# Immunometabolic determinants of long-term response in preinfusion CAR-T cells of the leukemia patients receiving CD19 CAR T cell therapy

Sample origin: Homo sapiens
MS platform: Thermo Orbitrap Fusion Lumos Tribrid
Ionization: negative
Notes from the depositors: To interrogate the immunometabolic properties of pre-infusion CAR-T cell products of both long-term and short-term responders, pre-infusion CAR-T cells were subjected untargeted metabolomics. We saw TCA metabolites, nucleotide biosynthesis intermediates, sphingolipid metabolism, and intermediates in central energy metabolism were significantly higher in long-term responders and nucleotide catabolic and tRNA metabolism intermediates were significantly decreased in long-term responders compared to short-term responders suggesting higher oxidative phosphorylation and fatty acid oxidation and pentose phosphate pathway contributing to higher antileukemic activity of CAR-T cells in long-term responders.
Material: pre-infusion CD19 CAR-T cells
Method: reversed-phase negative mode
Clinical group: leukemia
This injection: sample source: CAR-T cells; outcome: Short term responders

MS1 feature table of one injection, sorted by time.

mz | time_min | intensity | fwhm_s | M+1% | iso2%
647.0160 | 8.53 | 1.1e5 | 23 | - | -
747.5677 | 8.53 | 1.1e5 | 2 | - | -
623.0355 | 8.53 | 9.8e4 | 13 | - | -
595.0215 | 8.53 | 9.7e4 | 4 | - | -
385.0298 | 8.53 | 8.0e4 | 5 | - | -
232.9854 | 8.53 | 7.9e4 | 10 | - | -
529.0314 | 8.54 | 2.2e5 | 64 | - | -
529.0120 | 8.54 | 2.1e5 | 44 | - | -
502.9963 | 8.54 | 2.1e5 | 38 | - | -
487.0025 | 8.54 | 2.0e5 | 48 | - | -
569.0244 | 8.54 | 2.0e5 | 40 | - | -
541.0125 | 8.54 | 1.9e5 | 44 | - | -
434.9897 | 8.54 | 1.8e5 | 47 | - | -
539.0158 | 8.54 | 1.7e5 | 44 | - | -
551.0151 | 8.54 | 1.5e5 | 29 | - | -
543.0475 | 8.54 | 1.5e5 | 37 | - | -
539.0348 | 8.54 | 1.5e5 | 52 | - | -
201.0732 | 8.54 | 1.4e5 | 16 | - | -
533.0246 | 8.54 | 1.4e5 | 42 | - | -
575.0155 | 8.54 | 1.4e5 | 53 | - | -
615.0474 | 8.54 | 1.3e5 | 36 | - | -
617.0251 | 8.54 | 1.2e5 | 32 | - | -
529.0685 | 8.54 | 1.2e5 | 32 | - | -
252.9910 | 8.54 | 1.1e5 | 18 | - | -
589.0121 | 8.54 | 1.1e5 | 36 | - | -
516.9934 | 8.54 | 1.1e5 | 59 | - | -
471.0466 | 8.54 | 9.9e4 | 21 | - | -
579.0660 | 8.54 | 9.1e4 | 17 | - | -
542.9901 | 8.54 | 8.4e4 | 8 | - | -
440.9990 | 8.55 | 3.1e5 | 88 | - | -
523.0025 | 8.55 | 2.1e5 | 34 | - | -
524.2797 | 8.55 | 1.9e5 | 3 | - | -
547.0027 | 8.55 | 1.6e5 | 35 | - | -
458.9901 | 8.55 | 1.5e5 | 45 | - | -
633.0381 | 8.55 | 1.4e5 | 33 | - | -
575.0545 | 8.55 | 1.3e5 | 41 | - | -
621.0391 | 8.55 | 1.3e5 | 22 | - | -
571.0024 | 8.55 | 1.2e5 | 33 | - | -
832.6050 | 8.55 | 1.1e5 | 19 | - | -
366.9835 | 8.55 | 9.7e4 | 7 | - | -
500.9997 | 8.56 | 2.1e5 | 70 | - | -
535.0022 | 8.56 | 1.8e5 | 45 | - | -
545.0255 | 8.56 | 1.6e5 | 71 | - | -
527.0351 | 8.56 | 1.5e5 | 68 | - | -
619.0213 | 8.56 | 1.4e5 | 25 | - | -
538.9962 | 8.56 | 1.4e5 | 33 | - | -
550.9963 | 8.56 | 1.3e5 | 31 | - | -
589.0320 | 8.56 | 1.3e5 | 58 | - | -
129.9367 | 8.56 | 9.2e4 | 50 | - | -
235.9266 | 8.57 | 2.6e5 | 65 | - | -
173.9264 | 8.57 | 1.5e5 | 60 | - | -
202.1183 | 8.57 | 1.3e5 | 3 | - | -
241.0107 | 8.57 | 9.2e4 | 7 | - | -
513.0188 | 8.58 | 2.5e5 | 64 | - | -
562.9960 | 8.58 | 1.5e5 | 26 | - | -
229.1811 | 8.58 | 1.5e5 | 12 | - | -
625.0516 | 8.58 | 1.4e5 | 24 | - | -
528.9929 | 8.58 | 1.1e5 | 35 | - | -
229.0096 | 8.58 | 1.1e5 | 12 | - | -
575.0347 | 8.58 | 9.9e4 | 17 | - | -
260.9975 | 8.58 | 8.9e4 | 4 | - | -
356.9803 | 8.58 | 7.8e4 | 8 | - | -
186.9996 | 8.58 | 7.4e4 | 12 | - | -
131.0352 | 8.58 | 7.0e4 | 16 | - | -
551.0342 | 8.59 | 2.2e5 | 55 | - | -
565.0123 | 8.59 | 2.1e5 | 40 | - | -
535.0222 | 8.59 | 2.1e5 | 52 | - | -
512.9993 | 8.59 | 1.5e5 | 57 | - | -
553.0315 | 8.59 | 1.4e5 | 29 | - | -
599.0147 | 8.59 | 1.3e5 | 25 | - | -
548.9997 | 8.59 | 1.1e5 | 62 | - | -
563.0540 | 8.59 | 9.9e4 | 12 | - | -
595.0022 | 8.59 | 9.5e4 | 27 | - | -
486.9837 | 8.59 | 9.4e4 | 25 | - | -
330.9829 | 8.59 | 7.1e4 | 7 | - | -
440.9812 | 8.59 | 6.4e4 | 5 | - | -
531.0091 | 8.60 | 2.0e5 | 58 | - | -
593.0251 | 8.60 | 1.4e5 | 31 | - | -
557.0057 | 8.60 | 1.3e5 | 41 | - | -
683.0339 | 8.60 | 1.2e5 | 16 | - | -
560.9989 | 8.60 | 1.0e5 | 43 | - | -
409.0294 | 8.60 | 9.9e4 | 9 | - | -
518.9897 | 8.60 | 9.4e4 | 32 | - | -
576.9920 | 8.60 | 7.2e4 | 10 | - | -
537.0185 | 8.61 | 2.5e5 | 53 | - | -
475.0024 | 8.61 | 2.2e5 | 47 | - | -
579.0285 | 8.61 | 1.9e5 | 47 | - | -
514.9962 | 8.61 | 1.7e5 | 35 | - | -
553.0128 | 8.61 | 1.7e5 | 49 | - | -
555.0085 | 8.61 | 1.6e5 | 42 | - | -
559.0022 | 8.61 | 1.4e5 | 41 | - | -
611.0141 | 8.61 | 1.1e5 | 21 | - | -
623.0144 | 8.61 | 1.1e5 | 9 | - | -
597.0568 | 8.61 | 1.0e5 | 42 | - | -
248.9969 | 8.61 | 9.7e4 | 21 | - | -
572.9987 | 8.61 | 9.3e4 | 36 | - | -
199.0222 | 8.61 | 8.8e4 | 14 | - | -
520.9863 | 8.61 | 8.6e4 | 10 | - | -
254.9876 | 8.61 | 8.2e4 | 11 | - | -
557.0441 | 8.61 | 7.8e4 | 18 | - | -
565.0498 | 8.62 | 1.8e5 | 39 | - | -
587.0149 | 8.62 | 1.6e5 | 42 | - | -
581.0250 | 8.62 | 1.6e5 | 41 | - | -
573.0191 | 8.62 | 1.4e5 | 53 | - | -
675.0488 | 8.63 | 1.1e5 | 22 | - | -
651.0288 | 8.63 | 1.0e5 | 28 | - | -
583.0021 | 8.63 | 1.0e5 | 44 | - | -
850.5616 | 8.63 | 8.6e4 | 14 | - | -
742.5416 | 8.64 | 3.4e5 | 36 | - | -
577.0122 | 8.64 | 1.6e5 | 40 | - | -
601.0312 | 8.64 | 1.6e5 | 51 | - | -
494.9901 | 8.64 | 1.1e5 | 52 | - | -
484.9864 | 8.64 | 1.1e5 | 43 | - | -
806.5844 | 8.64 | 1.0e5 | 32 | - | -
235.0000 | 8.64 | 9.4e4 | 30 | - | -
395.0323 | 8.64 | 8.3e4 | 6 | - | -
487.0402 | 8.64 | 7.6e4 | 3 | - | -
392.9801 | 8.64 | 6.7e4 | 5 | - | -
427.0395 | 8.64 | 6.7e4 | 4 | - | -
597.0189 | 8.65 | 1.9e5 | 51 | - | -
545.0062 | 8.65 | 1.8e5 | 48 | - | -
504.9934 | 8.65 | 1.4e5 | 52 | - | -
665.0440 | 8.65 | 1.4e5 | 9 | - | -
647.0533 | 8.65 | 1.2e5 | 26 | - | -
645.0384 | 8.65 | 1.2e5 | 18 | - | -
609.0186 | 8.65 | 1.1e5 | 38 | - | -
535.0406 | 8.65 | 9.9e4 | 36 | - | -
747.5672 | 8.65 | 9.7e4 | 32 | - | -
697.0491 | 8.65 | 8.9e4 | 6 | - | -
679.0596 | 8.65 | 8.5e4 | 8 | - | -
577.0505 | 8.65 | 8.4e4 | 15 | - | -
613.0521 | 8.65 | 7.7e4 | 10 | - | -
571.0220 | 8.66 | 1.4e5 | 39 | - | -
542.9900 | 8.66 | 8.5e4 | 9 | - | -
194.9250 | 8.66 | 7.9e4 | 37 | - | -
378.9843 | 8.66 | 7.1e4 | 5 | - | -
385.0294 | 8.66 | 6.3e4 | 16 | - | -
559.0219 | 8.67 | 1.6e5 | 45 | - | -
611.0353 | 8.67 | 1.4e5 | 57 | - | -
649.0328 | 8.67 | 1.1e5 | 13 | - | -
584.9984 | 8.67 | 9.3e4 | 36 | - | -
190.9942 | 8.67 | 8.8e4 | 10 | - | -
711.0298 | 8.67 | 8.6e4 | 5 | - | -
404.9806 | 8.67 | 8.3e4 | 5 | - | -
178.9940 | 8.67 | 7.9e4 | 17 | - | -
553.0502 | 8.67 | 7.6e4 | 7 | - | -
478.9961 | 8.68 | 1.7e5 | 56 | - | -
316.9858 | 8.68 | 8.5e4 | 13 | - | -
289.0111 | 8.68 | 6.9e4 | 6 | - | -
603.0484 | 8.68 | 6.5e4 | 5 | - | -
643.0422 | 8.69 | 1.3e5 | 24 | - | -
555.0472 | 8.69 | 1.1e5 | 11 | - | -
631.0216 | 8.69 | 1.0e5 | 23 | - | -
725.0449 | 8.69 | 9.6e4 | 6 | - | -
260.9974 | 8.69 | 7.1e4 | 9 | - | -
661.0326 | 8.70 | 1.4e5 | 40 | - | -
333.0167 | 8.70 | 6.0e4 | 5 | - | -
583.0204 | 8.71 | 8.6e4 | 4 | - | -
472.9866 | 8.72 | 9.6e4 | 52 | - | -
617.0045 | 8.72 | 8.7e4 | 21 | - | -
574.9956 | 8.72 | 7.6e4 | 26 | - | -
701.0273 | 8.72 | 7.3e4 | 3 | - | -
271.0009 | 8.72 | 7.0e4 | 27 | - | -
417.0364 | 8.72 | 6.6e4 | 4 | - | -
481.0496 | 8.72 | 6.5e4 | 7 | - | -
526.2953 | 8.73 | 1.5e5 | 2 | - | -
563.0158 | 8.73 | 1.4e5 | 67 | - | -
607.0412 | 8.73 | 9.6e4 | 6 | - | -
581.0054 | 8.73 | 9.4e4 | 29 | - | -
236.9964 | 8.73 | 6.4e4 | 19 | - | -
312.1726 | 8.74 | 2.3e5 | 54 | - | -
206.9872 | 8.74 | 8.9e4 | 7 | - | -
186.9996 | 8.74 | 7.4e4 | 2 | - | -
663.0290 | 8.74 | 7.2e4 | 6 | - | -
187.9422 | 8.74 | 6.4e4 | 7 | - | -
313.1646 | 8.74 | 6.0e4 | 6 | - | -
511.0025 | 8.75 | 1.9e5 | 52 | - | -
565.0312 | 8.75 | 9.0e4 | 7 | - | -
202.0401 | 8.76 | 2.8e5 | 10 | - | -
202.1151 | 8.76 | 2.6e5 | 6 | - | -
540.9930 | 8.76 | 1.1e5 | 37 | - | -
725.0452 | 8.76 | 8.5e4 | 8 | - | -
564.9921 | 8.76 | 8.4e4 | 22 | - | -
677.0410 | 8.76 | 7.0e4 | 7 | - | -
333.0168 | 8.76 | 6.9e4 | 3 | - | -
474.9833 | 8.77 | 6.3e4 | 22 | - | -
621.0188 | 8.78 | 1.3e5 | 14 | - | -
605.0051 | 8.78 | 1.0e5 | 29 | - | -
587.0353 | 8.78 | 7.9e4 | 8 | - | -
316.9859 | 8.78 | 7.5e4 | 4 | - | -
292.9846 | 8.79 | 8.8e4 | 15 | - | -
552.9924 | 8.79 | 7.8e4 | 28 | - | -
339.2007 | 8.80 | 1.6e5 | 29 | - | -
623.0149 | 8.80 | 1.0e5 | 2 | - | -
389.0235 | 8.80 | 8.4e4 | 6 | - | -
657.0587 | 8.80 | 7.9e4 | 15 | - | -
129.0197 | 8.80 | 7.3e4 | 42 | - | -
808.3133 | 8.81 | 2.8e5 | 13 | - | -
270.2078 | 8.81 | 1.9e5 | 3 | - | -
605.0253 | 8.81 | 1.2e5 | 9 | - | -
625.0113 | 8.81 | 8.4e4 | 3 | - | -
404.9808 | 8.81 | 7.3e4 | 23 | - | -
327.0078 | 8.81 | 7.2e4 | 54 | - | -
178.9940 | 8.83 | 7.1e4 | 8 | - | -
305.0238 | 8.83 | 6.7e4 | 8 | - | -
122.0251 | 8.83 | 6.0e4 | 16 | - | -
591.0086 | 8.84 | 8.6e4 | 15 | - | -
661.0686 | 8.84 | 6.8e4 | 10 | - | -
327.2548 | 8.85 | 2.3e5 | 3 | - | -
613.0305 | 8.85 | 1.1e5 | 14 | - | -
252.9909 | 8.85 | 8.1e4 | 10 | - | -
232.9854 | 8.85 | 7.3e4 | 9 | - | -
487.0405 | 8.85 | 6.4e4 | 7 | - | -
521.0437 | 8.85 | 6.1e4 | 11 | - | -
453.0354 | 8.85 | 5.2e4 | 5 | - | -
202.0340 | 8.86 | 3.1e5 | 9 | - | -
808.2861 | 8.86 | 1.7e5 | 13 | - | -
202.1183 | 8.86 | 1.6e5 | 3 | - | -
625.0310 | 8.86 | 9.1e4 | 6 | - | -
131.0352 | 8.86 | 6.8e4 | 41 | - | -
579.0661 | 8.86 | 6.5e4 | 8 | - | -
555.0474 | 8.86 | 6.4e4 | 4 | - | -
142.9929 | 8.86 | 5.3e4 | 4 | - | -
202.0422 | 8.88 | 2.3e5 | 5 | - | -
435.9586 | 8.88 | 1.0e5 | 7 | - | -
111.0201 | 8.88 | 5.8e4 | 9 | - | -
603.0285 | 8.89 | 7.3e4 | 6 | - | -
375.0256 | 8.89 | 6.0e4 | 13 | - | -
593.0047 | 8.89 | 5.1e4 | 3 | - | -
330.9828 | 8.90 | 6.8e4 | 3 | - | -
205.0090 | 8.90 | 6.1e4 | 5 | - | -
245.0044 | 8.90 | 5.7e4 | 6 | - | -
527.0529 | 8.90 | 5.6e4 | 9 | - | -
390.9849 | 8.90 | 5.0e4 | 3 | - | -
206.9872 | 8.91 | 6.8e4 | 4 | - | -
372.1438 | 8.92 | 1.5e5 | 55 | - | -
363.0263 | 8.92 | 5.7e4 | 4 | - | -
520.9860 | 8.92 | 5.5e4 | 4 | - | -
449.0427 | 8.92 | 5.4e4 | 5 | - | -
353.0242 | 8.92 | 5.3e4 | 5 | - | -
613.0120 | 8.93 | 7.7e4 | 4 | - | -
623.0353 | 8.93 | 7.1e4 | 17 | - | -
161.0459 | 8.93 | 5.2e4 | 10 | - | -
701.0278 | 8.95 | 5.4e4 | 5 | - | -
627.0485 | 8.95 | 7.5e4 | 4 | - | -
229.1810 | 8.95 | 7.1e4 | 4 | - | -
450.9849 | 8.95 | 4.8e4 | 4 | - | -
647.0159 | 8.97 | 8.5e4 | 29 | - | -
462.9848 | 8.97 | 5.3e4 | 4 | - | -
202.1161 | 8.97 | 1.6e5 | 2 | - | -
613.0317 | 8.97 | 8.1e4 | 3 | - | -
595.0017 | 8.97 | 6.1e4 | 10 | - | -
307.0194 | 8.97 | 5.3e4 | 6 | - | -
202.0487 | 8.98 | 2.7e5 | 6 | - | -
743.5446 | 8.98 | 2.6e5 | 2 | 39 | -
870.5510 | 8.98 | 1.4e5 | 8 | - | -
745.5545 | 8.98 | 1.4e5 | 6 | - | -
693.0383 | 8.98 | 1.1e5 | 21 | - | -
683.0341 | 8.98 | 1.1e5 | 10 | - | -
874.4924 | 8.98 | 9.7e4 | 6 | - | -
850.5619 | 8.98 | 9.5e4 | 20 | - | -
766.5400 | 8.98 | 8.6e4 | 5 | - | -
711.0651 | 8.98 | 8.2e4 | 4 | - | -
559.0415 | 8.98 | 7.8e4 | 26 | - | -
414.9843 | 8.98 | 6.9e4 | 6 | - | -
319.0199 | 8.98 | 6.8e4 | 10 | - | -
452.9814 | 8.98 | 6.6e4 | 8 | - | -
254.9874 | 8.98 | 6.5e4 | 4 | - | -
126.9052 | 8.98 | 5.9e4 | 9 | - | -
154.9929 | 8.98 | 5.9e4 | 9 | - | -
171.0081 | 8.98 | 5.8e4 | 18 | - | -
566.9885 | 8.98 | 5.8e4 | 5 | - | -
423.0263 | 8.98 | 5.7e4 | 7 | - | -
625.0118 | 8.99 | 7.7e4 | 9 | - | -
659.0153 | 8.99 | 6.5e4 | 6 | - | -
475.0397 | 8.99 | 4.5e4 | 6 | - | -
270.9815 | 9.00 | 5.0e4 | 5 | - | -
715.0416 | 9.01 | 8.8e4 | 8 | - | -
184.9168 | 9.01 | 5.6e4 | 8 | - | -
808.2858 | 9.02 | 1.4e5 | 4 | - | -
617.0256 | 9.02 | 9.7e4 | 14 | - | -
509.0434 | 9.02 | 6.5e4 | 5 | - | -
653.0465 | 9.02 | 5.8e4 | 6 | - | -
390.9845 | 9.02 | 5.4e4 | 22 | - | -
450.9842 | 9.02 | 5.4e4 | 16 | - | -
441.0366 | 9.02 | 4.5e4 | 4 | - | -
411.0271 | 9.03 | 7.5e4 | 50 | - | -
409.0302 | 9.03 | 6.3e4 | 15 | - | -
341.2704 | 9.03 | 5.8e4 | 4 | - | -
356.9802 | 9.03 | 5.8e4 | 18 | - | -
133.9241 | 9.03 | 4.5e4 | 3 | - | -
201.9990 | 9.04 | 2.5e5 | 14 | - | -
202.1217 | 9.04 | 1.2e5 | 8 | - | -
697.0483 | 9.04 | 8.6e4 | 26 | - | -
808.3134 | 9.05 | 2.1e5 | 6 | - | -
202.1184 | 9.05 | 1.0e5 | 11 | - | -
593.0252 | 9.05 | 6.4e4 | 5 | - | -
127.0152 | 9.05 | 6.1e4 | 20 | - | -
202.0478 | 9.06 | 3.2e5 | 5 | - | -
495.0460 | 9.07 | 4.7e4 | 5 | - | -
679.0600 | 9.08 | 7.8e4 | 6 | - | -
460.9871 | 9.08 | 5.5e4 | 5 | - | -
497.0615 | 9.08 | 5.1e4 | 6 | - | -
270.9815 | 9.08 | 4.7e4 | 5 | - | -
711.0288 | 9.09 | 5.5e4 | 8 | - | -
571.0222 | 9.10 | 7.8e4 | 19 | - | -
266.9882 | 9.10 | 6.6e4 | 3 | - | -
389.0234 | 9.10 | 6.3e4 | 57 | - | -
236.9965 | 9.10 | 6.1e4 | 5 | - | -
289.0115 | 9.10 | 6.0e4 | 13 | - | -
613.0316 | 9.10 | 6.0e4 | 5 | - | -
486.9840 | 9.10 | 5.9e4 | 8 | - | -
126.9052 | 9.10 | 5.7e4 | 11 | - | -
330.9831 | 9.10 | 5.6e4 | 13 | - | -
201.9078 | 9.11 | 7.6e4 | 9 | - | -
423.0266 | 9.11 | 5.7e4 | 16 | - | -
258.9818 | 9.11 | 4.6e4 | 3 | - | -
319.0197 | 9.12 | 5.4e4 | 14 | - | -
201.0730 | 9.14 | 8.0e4 | 2 | - | -
663.0284 | 9.15 | 5.5e4 | 8 | - | -
593.0250 | 9.15 | 5.2e4 | 11 | - | -
528.3109 | 9.16 | 6.3e4 | 2 | - | -
581.0055 | 9.16 | 5.8e4 | 13 | - | -
631.0221 | 9.17 | 5.5e4 | 6 | - | -
208.9837 | 9.17 | 5.0e4 | 13 | - | -
307.0196 | 9.17 | 5.0e4 | 8 | - | -
617.0255 | 9.18 | 5.3e4 | 19 | - | -
551.0150 | 9.20 | 4.5e4 | 5 | - | -
536.9990 | 9.22 | 5.7e4 | 10 | - | -
571.0413 | 9.22 | 5.5e4 | 3 | - | -
255.0267 | 9.22 | 4.7e4 | 3 | - | -
299.2597 | 9.23 | 7.7e4 | 4 | - | -
230.9891 | 9.23 | 5.0e4 | 7 | - | -
202.0385 | 9.25 | 1.4e5 | 3 | - | -
274.1454 | 9.25 | 4.4e4 | 4 | - | -
292.9854 | 9.26 | 6.2e4 | 30 | - | -
265.0104 | 9.26 | 5.6e4 | 10 | - | -
460.9873 | 9.26 | 5.0e4 | 12 | - | -
711.0279 | 9.28 | 7.2e4 | 11 | - | -
202.0462 | 9.29 | 2.2e5 | 11 | - | -
715.0407 | 9.29 | 8.7e4 | 10 | - | -
201.9078 | 9.29 | 7.2e4 | 13 | - | -
637.0112 | 9.29 | 6.7e4 | 11 | - | -
627.0289 | 9.29 | 6.2e4 | 6 | - | -
603.0098 | 9.29 | 6.1e4 | 4 | - | -
254.9875 | 9.29 | 5.6e4 | 47 | - | -
597.0569 | 9.29 | 5.2e4 | 13 | - | -
270.9816 | 9.29 | 4.8e4 | 8 | - | -
369.0365 | 9.29 | 4.7e4 | 19 | - | -
201.0732 | 9.30 | 1.0e5 | 6 | - | -
625.0511 | 9.30 | 7.6e4 | 19 | - | -
244.9846 | 9.30 | 6.9e4 | 13 | - | -
416.9813 | 9.30 | 6.4e4 | 8 | - | -
747.0460 | 9.30 | 6.3e4 | 4 | - | -
258.9816 | 9.30 | 6.2e4 | 14 | - | -
202.9917 | 9.30 | 6.0e4 | 7 | - | -
547.0594 | 9.30 | 6.0e4 | 26 | - | -
230.9875 | 9.30 | 5.1e4 | 15 | - | -
184.9168 | 9.30 | 4.7e4 | 7 | - | -
202.0524 | 9.31 | 2.7e5 | 10 | - | -
792.5337 | 9.31 | 1.3e5 | 6 | 52 | -
746.5148 | 9.31 | 7.5e4 | 24 | - | -
806.5845 | 9.31 | 6.5e4 | 5 | - | -
525.0380 | 9.31 | 6.5e4 | 8 | - | -
242.9877 | 9.31 | 6.1e4 | 10 | - | -
236.9963 | 9.31 | 6.1e4 | 15 | - | -
378.9840 | 9.31 | 5.7e4 | 20 | - | -
530.9904 | 9.31 | 5.5e4 | 3 | - | -
593.0052 | 9.31 | 5.3e4 | 7 | - | -
331.0210 | 9.31 | 5.0e4 | 9 | - | -
555.0289 | 9.31 | 4.9e4 | 9 | - | -
553.0320 | 9.31 | 4.9e4 | 6 | - | -
441.0368 | 9.31 | 4.8e4 | 34 | - | -
605.0052 | 9.31 | 4.7e4 | 21 | - | -
317.0237 | 9.31 | 4.6e4 | 17 | - | -
733.0324 | 9.31 | 4.5e4 | 5 | - | -
757.0484 | 9.32 | 4.7e4 | 4 | - | -
572.9991 | 9.33 | 5.6e4 | 12 | - | -
202.0325 | 9.34 | 1.7e5 | 8 | - | -
194.9071 | 9.34 | 7.0e4 | 14 | - | -
527.0528 | 9.34 | 5.8e4 | 5 | - | -
483.0276 | 9.34 | 5.7e4 | 52 | - | -
533.0244 | 9.34 | 5.6e4 | 14 | - | -
351.1858 | 9.34 | 5.3e4 | 6 | - | -
450.9844 | 9.34 | 4.8e4 | 11 | - | -
701.0242 | 9.34 | 4.4e4 | 5 | - | -
201.6854 | 9.35 | 3.4e5 | 11 | - | -
202.1057 | 9.35 | 2.8e5 | 4 | - | -
201.0004 | 9.35 | 6.2e4 | 10 | - | -
233.0049 | 9.35 | 6.1e4 | 29 | - | -
264.1609 | 9.36 | 2.8e5 | 11 | - | -
202.1208 | 9.36 | 1.7e5 | 6 | - | -
342.9830 | 9.36 | 9.9e4 | 35 | - | -
187.9422 | 9.36 | 7.5e4 | 30 | - | -
171.0080 | 9.36 | 5.9e4 | 60 | - | -
433.0295 | 9.36 | 5.9e4 | 29 | - | -
126.9052 | 9.39 | 5.2e4 | 6 | - | -
242.9876 | 9.39 | 4.9e4 | 2 | - | -
178.2919 | 9.40 | 1.8e5 | 5 | - | -
194.9249 | 9.40 | 4.7e4 | 2 | - | -
